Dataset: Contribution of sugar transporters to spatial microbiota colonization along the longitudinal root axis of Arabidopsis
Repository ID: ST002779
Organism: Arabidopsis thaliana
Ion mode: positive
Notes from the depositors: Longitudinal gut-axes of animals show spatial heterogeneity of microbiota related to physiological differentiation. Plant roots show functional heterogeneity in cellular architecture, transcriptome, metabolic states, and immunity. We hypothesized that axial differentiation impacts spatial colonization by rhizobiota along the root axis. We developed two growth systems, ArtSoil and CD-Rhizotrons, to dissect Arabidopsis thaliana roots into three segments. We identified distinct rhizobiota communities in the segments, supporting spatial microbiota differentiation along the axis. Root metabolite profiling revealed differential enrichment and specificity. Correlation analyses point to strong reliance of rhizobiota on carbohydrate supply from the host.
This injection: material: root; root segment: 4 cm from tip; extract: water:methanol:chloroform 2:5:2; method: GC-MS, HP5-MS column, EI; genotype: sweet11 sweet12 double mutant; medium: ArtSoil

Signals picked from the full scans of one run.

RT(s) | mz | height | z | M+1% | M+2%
775 | 292.2 | 1.8e4 | 1 | 24 | 10
775 | 277.2 | 3.9e4 | 1 | 25 | 10
778 | 97.1 | 2.0e4 | - | - | -
782 | 204.1 | 8.9e4 | 1 | 20 | 9
782 | 217.1 | 8.1e4 | 1 | 23 | 10
782 | 73.1 | 7.8e4 | 1 | 10 | -
782 | 333.2 | 2.3e4 | 1 | 31 | 13
782 | 191.1 | 1.8e4 | 1 | 20 | 12
785 | 221.1 | 2.7e4 | 1 | 24 | 15
795 | 126.1 | 1.5e4 | - | - | -
795 | 147.1 | 2.3e5 | 1 | 17 | 9
795 | 73.1 | 2.0e5 | 1 | 9 | -
795 | 319.2 | 1.1e5 | 1 | 30 | 15
795 | 227.1 | 9.7e4 | 1 | 24 | 20
795 | 203.1 | 8.2e4 | - | - | -
795 | 103.1 | 7.6e4 | 1 | 11 | 6
795 | 129.1 | 5.5e4 | - | - | -
795 | 204.1 | 5.0e4 | - | - | -
795 | 317.2 | 4.3e4 | 1 | 28 | -
795 | 156.1 | 3.5e4 | - | - | -
795 | 117.0 | 3.3e4 | 1 | 13 | 9
795 | 155.1 | 2.6e4 | - | - | -
795 | 133.0 | 2.5e4 | - | - | -
795 | 128.1 | 2.3e4 | - | - | -
795 | 216.1 | 1.9e4 | - | - | -
795 | 131.0 | 1.7e4 | - | - | -
795 | 157.0 | 1.5e4 | - | - | -
796 | 217.1 | 2.2e5 | - | - | -
796 | 205.1 | 1.2e5 | 1 | 21 | 13
796 | 307.1 | 6.6e4 | 1 | 32 | 13
796 | 218.1 | 6.0e4 | - | - | -
796 | 189.0 | 4.6e4 | - | - | -
796 | 219.1 | 2.4e4 | 1 | 21 | -
796 | 191.1 | 2.2e4 | 1 | 19 | 11
796 | 277.1 | 2.0e4 | 1 | 30 | 20
796 | 332.2 | 1.7e4 | 1 | 35 | 17
796 | 243.1 | 1.7e4 | - | - | -
806 | 117.0 | 1.9e4 | 1 | 14 | 9
810 | 186.1 | 2.8e4 | 1 | 22 | 25
810 | 243.1 | 7.1e4 | 1 | 23 | -
810 | 171.1 | 7.0e4 | 1 | 20 | 9
810 | 100.0 | 3.1e4 | - | - | -
811 | 217.1 | 2.7e4 | - | - | -
811 | 205.1 | 2.4e4 | 1 | 21 | -
811 | 333.1 | 1.5e4 | - | - | -
811 | 292.1 | 1.5e4 | - | - | -
812 | 357.1 | 1.7e4 | 1 | 29 | 13
812 | 299.1 | 1.7e4 | 1 | 26 | -
814 | 156.1 | 3.7e5 | 1 | 15 | 5
814 | 155.1 | 1.8e5 | - | - | -
814 | 245.1 | 1.2e5 | 1 | 22 | 10
814 | 203.1 | 4.8e4 | - | - | -
814 | 131.0 | 3.1e4 | - | - | -
814 | 128.1 | 3.0e4 | - | - | -
814 | 229.1 | 2.2e4 | - | - | -
814 | 126.1 | 2.0e4 | - | - | -
814 | 227.1 | 1.9e4 | - | - | -
814 | 145.1 | 1.8e4 | - | - | -
814 | 139.1 | 1.7e4 | - | - | -
814 | 114.1 | 1.5e4 | - | - | -
814 | 100.1 | 1.5e4 | - | - | -
814 | 347.2 | 3.1e4 | 1 | 29 | 15
814 | 73.1 | 2.1e5 | 1 | 12 | -
814 | 147.1 | 1.7e5 | 1 | 17 | 13
814 | 133.0 | 2.2e4 | - | - | -
814 | 232.1 | 4.6e4 | - | - | -
814 | 257.1 | 1.9e4 | - | - | -
814 | 129.0 | 1.7e4 | - | - | -
815 | 217.1 | 4.3e5 | 1 | 25 | 11
815 | 450.2 | 4.0e4 | 1 | 42 | 20
815 | 305.1 | 2.7e4 | 1 | 29 | 21
815 | 191.1 | 2.5e4 | 1 | 20 | 12
815 | 253.0 | 1.6e4 | 1 | 25 | 28
821 | 295.1 | 5.0e4 | 1 | 24 | 12
821 | 317.1 | 1.6e4 | 1 | 28 | 14
829 | 214.1 | 4.9e4 | 1 | 17 | -
829 | 77.0 | 3.8e4 | - | - | -
829 | 121.0 | 3.7e4 | 1 | 10 | -
829 | 120.0 | 3.4e4 | - | - | -
832 | 204.1 | 1.9e4 | - | - | -
833 | 73.1 | 1.6e5 | 1 | 9 | -
833 | 429.1 | 2.3e5 | 1 | 42 | 29
833 | 355.1 | 1.3e5 | 1 | 36 | 23
833 | 221.1 | 1.1e5 | 1 | 24 | 14
833 | 341.0 | 8.4e4 | 1 | 33 | 23
833 | 281.0 | 6.1e4 | 1 | 29 | 18
833 | 207.0 | 4.8e4 | 1 | 22 | 14
833 | 401.0 | 3.8e4 | 1 | 38 | 27
833 | 267.0 | 2.0e4 | 1 | 29 | 16
833 | 295.1 | 2.0e4 | 1 | 32 | 22
833 | 325.0 | 1.6e4 | - | - | -
833 | 459.0 | 1.5e4 | 1 | 44 | -
834 | 475.0 | 1.6e4 | 1 | 50 | -
838 | 204.1 | 2.2e4 | - | - | -
841 | 73.1 | 6.6e4 | 1 | 10 | -
841 | 347.1 | 2.7e4 | 1 | 29 | 17
841 | 375.1 | 2.6e4 | 1 | 29 | 18
841 | 211.0 | 1.5e4 | 1 | 20 | 19
841 | 273.1 | 1.1e5 | 1 | 26 | 11
841 | 363.2 | 2.3e4 | 1 | 32 | 16
845 | 258.2 | 4.8e4 | 1 | 22 | 6
845 | 285.2 | 3.0e4 | 1 | 25 | 7
845 | 117.0 | 2.6e4 | 1 | 12 | 7
857 | 73.1 | 4.3e4 | - | - | -
857 | 290.1 | 1.7e4 | 1 | 30 | 11
863 | 221.1 | 2.2e4 | 1 | 24 | 13
864 | 245.1 | 2.2e4 | 1 | 23 | 12
866 | 327.0 | 2.3e4 | 1 | 32 | 19
866 | 405.1 | 2.0e4 | 1 | 37 | 28
872 | 217.1 | 1.1e5 | 1 | 20 | 9
872 | 73.1 | 8.0e4 | 1 | 10 | -
872 | 103.0 | 8.0e4 | 1 | 10 | 6
872 | 307.1 | 8.0e4 | 1 | 31 | 15
872 | 277.1 | 1.6e4 | 1 | 32 | 16
875 | 205.1 | 2.2e4 | 1 | 22 | -
876 | 73.1 | 1.2e5 | 1 | 10 | -
876 | 331.1 | 9.1e4 | 1 | 32 | 17
876 | 188.1 | 3.1e4 | - | - | -
876 | 187.1 | 2.5e4 | - | - | -
876 | 189.1 | 2.3e4 | - | - | -
876 | 243.1 | 2.2e4 | - | - | -
876 | 100.0 | 2.0e4 | - | - | -
876 | 431.2 | 2.6e4 | 1 | 36 | 22
876 | 446.2 | 2.5e4 | 1 | 40 | 22
877 | 217.1 | 9.0e4 | 1 | 19 | -
877 | 307.1 | 6.6e4 | 1 | 29 | 14
877 | 103.0 | 5.5e4 | 1 | 11 | 7
881 | 191.1 | 2.2e4 | 1 | 20 | -
882 | 204.1 | 1.4e5 | - | - | -
885 | 89.0 | 6.2e4 | 1 | 11 | 6
885 | 130.1 | 4.6e4 | - | - | -
885 | 234.1 | 3.1e4 | 1 | 25 | 9
885 | 319.2 | 2.3e6 | 1 | 31 | 15
885 | 205.1 | 1.5e6 | 1 | 20 | 10
885 | 73.1 | 1.1e6 | 1 | 9 | 10
885 | 147.1 | 9.0e5 | 1 | 16 | 10
885 | 160.1 | 7.8e5 | 1 | 17 | 5
885 | 217.1 | 6.4e5 | 1 | 22 | 9
885 | 103.1 | 2.7e5 | 1 | 10 | 17
885 | 157.1 | 2.4e5 | 1 | 18 | 10
885 | 129.0 | 2.1e5 | - | - | -
885 | 229.1 | 2.1e5 | - | - | -
885 | 117.0 | 1.8e5 | 1 | 11 | 9
885 | 189.1 | 1.5e5 | - | - | -
885 | 204.1 | 1.5e5 | - | - | -
885 | 133.0 | 1.4e5 | 1 | 14 | 9
885 | 291.1 | 9.0e4 | 1 | 30 | 19
885 | 307.1 | 8.8e4 | 1 | 29 | 14
885 | 191.1 | 8.6e4 | 1 | 18 | 9
885 | 231.1 | 7.9e4 | - | - | -
885 | 305.1 | 7.4e4 | - | - | -
885 | 364.2 | 7.1e4 | - | - | -
885 | 277.1 | 6.9e4 | - | - | -
885 | 230.1 | 5.7e4 | - | - | -
885 | 274.1 | 5.4e4 | 1 | 30 | 25
885 | 262.1 | 5.1e4 | 1 | 24 | 12
885 | 131.0 | 4.8e4 | - | - | -
885 | 216.1 | 4.5e4 | - | - | -
885 | 233.1 | 4.3e4 | - | - | -
885 | 201.1 | 4.1e4 | - | - | -
885 | 190.1 | 3.9e4 | - | - | -
885 | 221.1 | 3.7e4 | 1 | 27 | 15
885 | 163.1 | 3.7e4 | 1 | 15 | 10
885 | 365.2 | 3.3e4 | - | - | -
885 | 306.2 | 3.1e4 | - | - | -
885 | 143.0 | 2.9e4 | - | - | -
885 | 300.1 | 2.7e4 | 1 | 26 | -
885 | 232.1 | 2.7e4 | - | - | -
885 | 244.1 | 2.5e4 | - | - | -
885 | 374.2 | 2.5e4 | 1 | 33 | -
885 | 278.1 | 2.5e4 | - | - | -
885 | 100.1 | 2.4e4 | - | - | -
885 | 246.1 | 2.3e4 | - | - | -
885 | 101.0 | 2.3e4 | - | - | -
885 | 177.1 | 2.3e4 | 1 | 21 | 12
885 | 203.1 | 2.1e4 | - | - | -
885 | 269.1 | 2.0e4 | - | - | -
885 | 376.2 | 2.0e4 | 1 | 35 | 19
885 | 173.1 | 1.9e4 | - | - | -
885 | 114.0 | 1.7e4 | - | - | -
885 | 175.0 | 1.7e4 | 1 | 22 | -
885 | 210.1 | 1.7e4 | 1 | 18 | 15
885 | 343.2 | 1.7e4 | - | - | -
885 | 172.1 | 1.6e4 | - | - | -
885 | 186.1 | 1.6e4 | - | - | -
885 | 102.1 | 1.6e4 | - | - | -
885 | 366.2 | 1.5e4 | 1 | 32 | 8
885 | 145.1 | 1.5e4 | - | - | -
885 | 466.2 | 1.5e4 | 1 | 36 | 22
894 | 73.1 | 2.3e5 | 1 | 9 | -
894 | 133.0 | 3.8e4 | 1 | 17 | 10
894 | 117.0 | 3.4e4 | 1 | 12 | 13
895 | 319.2 | 3.7e5 | 1 | 30 | 15
895 | 205.1 | 2.5e5 | 1 | 20 | 12
895 | 147.0 | 2.1e5 | 1 | 16 | 9
895 | 160.1 | 1.2e5 | 1 | 19 | 6
895 | 217.1 | 1.0e5 | 1 | 22 | 11
895 | 103.1 | 7.9e4 | 1 | 11 | 9
895 | 157.0 | 4.5e4 | 1 | 16 | 12
895 | 129.0 | 4.3e4 | - | - | -
895 | 229.1 | 3.4e4 | - | - | -
895 | 189.1 | 3.0e4 | - | - | -
895 | 204.1 | 2.8e4 | - | - | -
895 | 233.1 | 1.9e4 | - | - | -
895 | 307.1 | 1.6e4 | - | - | -
895 | 89.0 | 1.5e4 | 1 | 12 | -
908 | 281.0 | 1.9e5 | 1 | 28 | 17
908 | 147.1 | 1.6e5 | 1 | 17 | 9
908 | 73.1 | 1.4e5 | 1 | 9 | -
908 | 221.1 | 1.1e5 | 1 | 25 | 14
908 | 355.1 | 8.5e4 | 1 | 37 | 23
908 | 341.0 | 6.6e4 | 1 | 33 | 23
908 | 207.0 | 5.5e4 | 1 | 22 | 12
908 | 415.1 | 3.7e4 | 1 | 42 | 29
908 | 267.0 | 1.8e4 | 1 | 24 | 18
908 | 401.0 | 1.6e4 | 1 | 35 | 26
908 | 429.1 | 8.9e4 | 1 | 41 | 29
908 | 503.2 | 8.2e4 | 1 | 51 | -
908 | 505.2 | 3.0e4 | 1 | 33 | 16
908 | 295.1 | 2.1e4 | 1 | 31 | 22
908 | 327.0 | 2.0e4 | 1 | 29 | 20
908 | 461.0 | 1.8e4 | 1 | 41 | -
920 | 204.1 | 4.5e4 | 1 | 23 | 11
920 | 191.1 | 2.2e4 | 1 | 20 | 11
920 | 217.1 | 1.6e4 | 1 | 25 | 17
926 | 293.2 | 3.5e4 | 1 | 29 | 9
933 | 292.1 | 2.8e4 | 1 | 29 | 15
933 | 217.1 | 1.8e4 | 1 | 25 | 15
933 | 319.1 | 1.7e4 | 1 | 32 | 22
933 | 205.1 | 1.6e4 | 1 | 20 | -
935 | 221.1 | 1.8e4 | 1 | 26 | 17
938 | 109.1 | 1.7e4 | - | - | -
938 | 313.3 | 1.2e6 | 1 | 25 | 7
938 | 117.0 | 8.8e5 | 1 | 10 | 4
938 | 132.0 | 4.8e5 | - | - | -
938 | 73.1 | 4.7e5 | 1 | 11 | -
938 | 129.0 | 3.6e5 | 1 | 14 | -
938 | 75.0 | 3.6e5 | 1 | 7 | 6
938 | 145.1 | 3.1e5 | 1 | 13 | -
938 | 131.0 | 1.4e5 | - | - | -
938 | 328.3 | 1.2e5 | 1 | 25 | 7
938 | 201.1 | 1.1e5 | 1 | 18 | 6
938 | 133.1 | 9.5e4 | - | - | -
938 | 269.2 | 6.6e4 | 1 | 22 | 23
938 | 285.2 | 6.4e4 | 1 | 27 | 7
938 | 69.1 | 5.8e4 | - | - | -
938 | 116.0 | 4.7e4 | - | - | -
938 | 83.1 | 4.1e4 | - | - | -
938 | 97.1 | 4.0e4 | - | - | -
938 | 187.1 | 3.9e4 | - | - | -
938 | 95.1 | 3.7e4 | - | - | -
938 | 185.1 | 3.7e4 | 1 | 16 | -
938 | 159.1 | 3.5e4 | 1 | 16 | 7
938 | 98.1 | 3.3e4 | - | - | -
938 | 81.1 | 3.2e4 | - | - | -
938 | 243.2 | 3.1e4 | 1 | 23 | 7
938 | 143.0 | 2.9e4 | - | - | -
938 | 134.0 | 2.8e4 | - | - | -
938 | 171.0 | 2.3e4 | 1 | 16 | -
938 | 229.1 | 2.3e4 | - | - | -
938 | 67.1 | 2.3e4 | - | - | -
938 | 257.2 | 2.0e4 | 1 | 27 | 7
938 | 72.1 | 2.0e4 | - | - | -
938 | 111.1 | 2.0e4 | - | - | -
938 | 71.1 | 2.0e4 | - | - | -
938 | 84.1 | 1.9e4 | - | - | -
938 | 105.0 | 1.8e4 | 1 | 14 | -
938 | 61.0 | 1.8e4 | 1 | 7 | 9
938 | 299.2 | 1.6e4 | 1 | 29 | 9
938 | 89.0 | 1.5e4 | - | - | -
938 | 99.1 | 1.5e4 | - | - | -
938 | 227.1 | 1.5e4 | 1 | 20 | -
960 | 258.1 | 2.6e4 | 1 | 24 | 8
975 | 217.1 | 9.6e4 | 1 | 21 | 11
975 | 305.1 | 1.1e5 | 1 | 28 | 15
975 | 191.1 | 5.3e4 | 1 | 18 | 13
975 | 318.1 | 5.2e4 | - | - | -
975 | 265.1 | 2.5e4 | 1 | 29 | -
975 | 319.1 | 2.4e4 | - | - | -
975 | 204.1 | 2.0e4 | - | - | -
976 | 147.1 | 1.6e5 | 1 | 17 | 9
976 | 281.0 | 1.5e5 | 1 | 29 | 18
976 | 73.1 | 1.5e5 | 1 | 9 | -
976 | 221.1 | 1.5e5 | 1 | 23 | 14
976 | 207.0 | 6.1e4 | 1 | 22 | 13
976 | 295.1 | 2.6e4 | - | - | -
976 | 327.0 | 1.9e4 | 1 | 33 | 20
976 | 431.1 | 1.5e4 | - | - | -
976 | 355.1 | 3.1e5 | 1 | 36 | 24
976 | 429.1 | 5.0e4 | 1 | 43 | -
976 | 341.0 | 4.6e4 | 1 | 33 | 22
976 | 415.1 | 3.3e4 | 1 | 39 | 30
976 | 503.2 | 2.9e4 | 1 | 50 | -
976 | 401.0 | 2.3e4 | - | - | -
976 | 267.0 | 2.2e4 | 1 | 26 | 20
987 | 327.3 | 1.5e4 | 1 | 28 | 10
1012 | 337.3 | 1.8e4 | 1 | 29 | -
1014 | 339.3 | 2.1e4 | 1 | 28 | 10
1014 | 117.0 | 2.0e4 | 1 | 12 | -
1014 | 314.3 | 1.7e4 | 1 | 28 | 8
1015 | 73.1 | 2.8e4 | - | - | -
1020 | 357.2 | 2.3e4 | 1 | 34 | 14
1023 | 97.1 | 3.6e4 | - | - | -
1023 | 98.1 | 2.9e4 | - | - | -
1023 | 81.1 | 2.6e4 | - | - | -
1023 | 134.0 | 2.3e4 | - | - | -
1023 | 111.1 | 2.2e4 | - | - | -
1023 | 67.1 | 1.9e4 | - | - | -
1023 | 85.1 | 1.6e4 | - | - | -
1023 | 72.1 | 1.5e4 | - | - | -
1023 | 341.3 | 9.4e5 | 1 | 28 | 7
1023 | 117.0 | 7.0e5 | 1 | 10 | 5
1023 | 132.0 | 4.1e5 | - | - | -
1023 | 73.1 | 3.7e5 | 1 | 11 | -
1023 | 129.0 | 3.0e5 | 1 | 13 | -
1023 | 145.1 | 2.8e5 | 1 | 14 | -
1023 | 75.0 | 2.7e5 | 1 | 8 | 6
1023 | 356.3 | 1.3e5 | 1 | 28 | 7
1023 | 201.1 | 1.1e5 | 1 | 17 | 6
1023 | 131.0 | 1.0e5 | - | - | -
1023 | 133.1 | 9.0e4 | - | - | -
1023 | 313.2 | 6.0e4 | 1 | 28 | -
1023 | 69.1 | 5.5e4 | - | - | -
1023 | 297.3 | 5.4e4 | 1 | 24 | -
1023 | 83.1 | 3.8e4 | - | - | -
1023 | 185.1 | 3.7e4 | 1 | 17 | -
1023 | 116.0 | 3.6e4 | - | - | -
1023 | 257.2 | 3.5e4 | 1 | 26 | 6
1023 | 187.1 | 3.5e4 | - | - | -
1023 | 95.1 | 3.2e4 | - | - | -
1023 | 159.1 | 3.1e4 | 1 | 18 | 7
1023 | 143.0 | 2.5e4 | - | - | -
1023 | 243.1 | 2.1e4 | 1 | 28 | -
1023 | 71.1 | 2.0e4 | - | - | -
1023 | 271.2 | 2.0e4 | 1 | 24 | 8
1023 | 171.1 | 2.0e4 | 1 | 18 | -
1023 | 84.1 | 1.6e4 | - | - | -
1023 | 109.1 | 1.6e4 | - | - | -
1026 | 227.0 | 2.5e4 | 1 | 20 | -
1026 | 211.0 | 1.5e4 | 1 | 15 | -
1026 | 299.1 | 2.8e4 | 1 | 26 | 14
1026 | 315.1 | 1.7e4 | 1 | 27 | 28
1027 | 414.2 | 3.6e4 | 1 | 36 | 17
1037 | 147.1 | 1.7e5 | 1 | 16 | 8
1037 | 73.1 | 1.6e5 | 1 | 9 | -
1037 | 207.0 | 8.4e4 | 1 | 20 | 13
1037 | 267.0 | 2.6e4 | 1 | 27 | 17
1038 | 429.1 | 2.8e5 | 1 | 41 | 29
1038 | 355.1 | 2.6e5 | 1 | 36 | 23
1038 | 221.1 | 1.8e5 | 1 | 23 | 14
1038 | 281.0 | 1.5e5 | 1 | 29 | 18
1038 | 341.0 | 5.9e4 | 1 | 32 | 24
1038 | 295.1 | 5.0e4 | 1 | 31 | 20
1038 | 401.0 | 2.7e4 | 1 | 41 | 27
1038 | 415.1 | 2.6e4 | 1 | 42 | -
1038 | 327.0 | 1.9e4 | 1 | 31 | 23
1038 | 503.2 | 1.8e4 | 1 | 53 | -
1038 | 369.1 | 1.7e4 | 1 | 34 | 24
1038 | 325.0 | 1.6e4 | 1 | 35 | -
1075 | 73.1 | 3.6e4 | 1 | 11 | -
1075 | 299.1 | 2.9e4 | 1 | 29 | 14
1075 | 387.2 | 2.8e4 | 1 | 34 | 23
1094 | 221.1 | 2.1e5 | 1 | 24 | 13
1094 | 355.1 | 2.1e5 | 1 | 35 | 24
1094 | 281.0 | 2.0e5 | 1 | 29 | 18
1094 | 147.0 | 1.9e5 | 1 | 16 | 9
1094 | 73.1 | 1.8e5 | 1 | 8 | -
1094 | 207.0 | 9.9e4 | 1 | 21 | 12
1094 | 341.0 | 6.3e4 | 1 | 33 | 23
1094 | 295.1 | 6.1e4 | 1 | 29 | 19
1094 | 431.1 | 6.1e4 | 1 | 30 | 13
1094 | 415.1 | 3.1e4 | 1 | 42 | 30
1094 | 267.0 | 2.9e4 | 1 | 28 | 18
1094 | 401.0 | 2.5e4 | 1 | 40 | -
1094 | 369.1 | 2.5e4 | 1 | 40 | 25
1094 | 325.0 | 1.8e4 | 1 | 35 | -
1094 | 265.0 | 1.5e4 | - | - | -
1095 | 429.1 | 2.0e5 | 1 | 45 | -
1095 | 503.2 | 9.5e4 | 1 | 49 | -
1095 | 505.2 | 3.5e4 | 1 | 36 | 15
1095 | 327.0 | 2.3e4 | 1 | 31 | 20
1141 | 204.1 | 1.7e4 | 1 | 24 | 10
1148 | 221.1 | 2.3e5 | 1 | 24 | 13
1148 | 281.0 | 2.1e5 | 1 | 28 | 18
1148 | 147.0 | 1.9e5 | 1 | 16 | 8
1148 | 73.1 | 1.7e5 | 1 | 9 | -
1148 | 207.0 | 1.1e5 | 1 | 22 | 13
1148 | 295.1 | 7.2e4 | 1 | 30 | 18
1148 | 341.0 | 6.2e4 | 1 | 32 | 23
1148 | 267.0 | 3.2e4 | 1 | 27 | 19
1148 | 401.0 | 2.7e4 | 1 | 38 | 28
1148 | 327.0 | 2.1e4 | 1 | 33 | 23
1148 | 325.0 | 1.7e4 | 1 | 33 | -
1148 | 265.0 | 1.6e4 | 1 | 30 | -
1148 | 355.1 | 3.2e5 | 1 | 36 | 24
1148 | 429.1 | 1.6e5 | 1 | 42 | 30
1148 | 503.1 | 7.1e4 | 1 | 51 | -
1148 | 415.1 | 3.2e4 | 1 | 43 | 28
1148 | 369.1 | 3.0e4 | 1 | 39 | 26
1148 | 505.1 | 2.7e4 | 1 | 35 | 16
